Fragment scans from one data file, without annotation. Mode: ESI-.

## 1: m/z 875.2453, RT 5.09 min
800.5651: 100
561.1936: 90
224.1057: 90
183.0034: 75

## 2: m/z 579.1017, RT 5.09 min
117.9284: 3
116.9283: 100
99.9256: 7

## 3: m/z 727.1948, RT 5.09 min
380.0292: 91
251.0707: 100
243.7557: 86
237.2034: 93

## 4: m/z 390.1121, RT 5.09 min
303.8359: 74
216.2616: 82
165.0552: 72
140.8250: 55
139.0403: 81
138.8318: 56
138.0314: 68
126.0276: 68
123.0088: 100
59.0139: 70

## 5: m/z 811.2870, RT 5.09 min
558.9465: 90
371.6965: 100
143.1448: 80
91.8580: 93

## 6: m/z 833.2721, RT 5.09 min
627.5770: 100
252.2013: 99
199.9055: 92
78.9503: 85

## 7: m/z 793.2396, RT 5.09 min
216.0580: 100
171.6705: 19
140.6679: 25
91.8215: 19
81.9598: 19

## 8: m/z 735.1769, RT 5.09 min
676.4958: 35
435.7128: 32
283.1474: 33
218.1935: 100
169.7916: 34
65.0621: 35

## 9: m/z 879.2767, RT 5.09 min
239.6794: 26
222.2477: 26
216.0939: 100
216.0688: 63

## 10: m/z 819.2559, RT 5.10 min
519.1606: 20
476.0604: 18
216.3112: 100
104.4836: 19
96.4030: 19
82.3937: 18
57.0104: 20

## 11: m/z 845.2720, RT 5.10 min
809.3661: 100
768.1100: 83
489.2485: 87
355.7365: 92
200.1149: 86
61.9484: 72

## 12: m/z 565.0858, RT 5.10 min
357.1191: 3
323.0281: 33
241.0112: 4
158.9244: 7
117.9284: 4
116.9282: 100
111.0194: 3
99.9257: 9
96.9693: 16
78.9589: 43
71.0137: 4
59.0138: 7

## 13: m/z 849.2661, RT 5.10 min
589.7982: 17
292.2513: 19
215.9406: 100
194.6306: 16
100.6613: 15
81.4403: 16

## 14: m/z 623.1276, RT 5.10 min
246.6297: 34
241.2176: 39
217.6524: 100
205.6416: 33
191.5929: 30
158.4937: 30
117.6065: 31
55.3112: 33
51.3751: 27

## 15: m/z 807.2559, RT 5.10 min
215.9167: 100
201.9551: 16
114.1150: 16
91.8838: 15

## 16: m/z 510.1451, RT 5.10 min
216.2718: 5
61.9883: 100

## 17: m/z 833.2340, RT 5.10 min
711.7092: 93
529.0643: 100
225.8101: 83
162.1115: 82
121.8726: 89
64.0624: 91

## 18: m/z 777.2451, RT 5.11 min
399.7101: 20
272.9579: 19
259.9727: 17
216.2318: 100

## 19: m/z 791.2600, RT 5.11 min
366.4403: 85
303.8380: 100
296.8841: 97
238.0155: 85
167.9831: 81
149.1206: 70
90.0796: 70
80.8827: 70

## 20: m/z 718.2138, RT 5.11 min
216.3412: 18
216.0149: 100
153.6189: 18
109.2886: 19
88.6902: 21
88.4201: 18
51.8982: 18

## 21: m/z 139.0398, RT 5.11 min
90.8065: 90
61.3155: 96
51.2212: 100

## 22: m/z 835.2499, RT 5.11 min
423.1873: 18
345.0692: 19
306.0489: 16
215.7921: 100
170.8303: 17
151.9464: 15
140.8455: 17
123.0947: 18

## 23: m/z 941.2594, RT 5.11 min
499.0774: 93
454.6591: 85
174.8050: 100
108.9671: 79

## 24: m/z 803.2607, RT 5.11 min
215.8514: 100
215.8258: 62
190.7989: 24
187.4707: 30
173.4299: 28
71.4921: 25

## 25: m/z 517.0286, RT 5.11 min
517.0275: 5
473.0399: 4
431.0301: 3
193.0508: 7
175.0399: 9
160.0171: 6
134.0375: 4
116.9285: 100
115.9208: 24
99.9259: 18

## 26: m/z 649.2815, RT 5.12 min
493.7372: 32
388.3136: 24
330.9662: 26
322.6559: 25
215.9804: 47
215.9543: 100
150.1426: 23
130.9684: 23
86.9852: 25

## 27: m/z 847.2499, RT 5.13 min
432.2309: 98
318.1393: 74
232.9969: 69
219.8935: 100

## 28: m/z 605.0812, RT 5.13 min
267.0664: 4
243.0296: 4
241.0500: 3
135.0448: 4
116.9285: 100
99.9258: 6

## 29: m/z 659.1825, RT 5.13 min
366.6147: 19
216.1212: 100
140.7186: 26
133.9341: 24
87.7854: 19
64.8680: 21

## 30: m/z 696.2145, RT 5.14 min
543.4390: 19
316.1197: 19
215.9494: 100
96.8845: 15
81.8974: 15
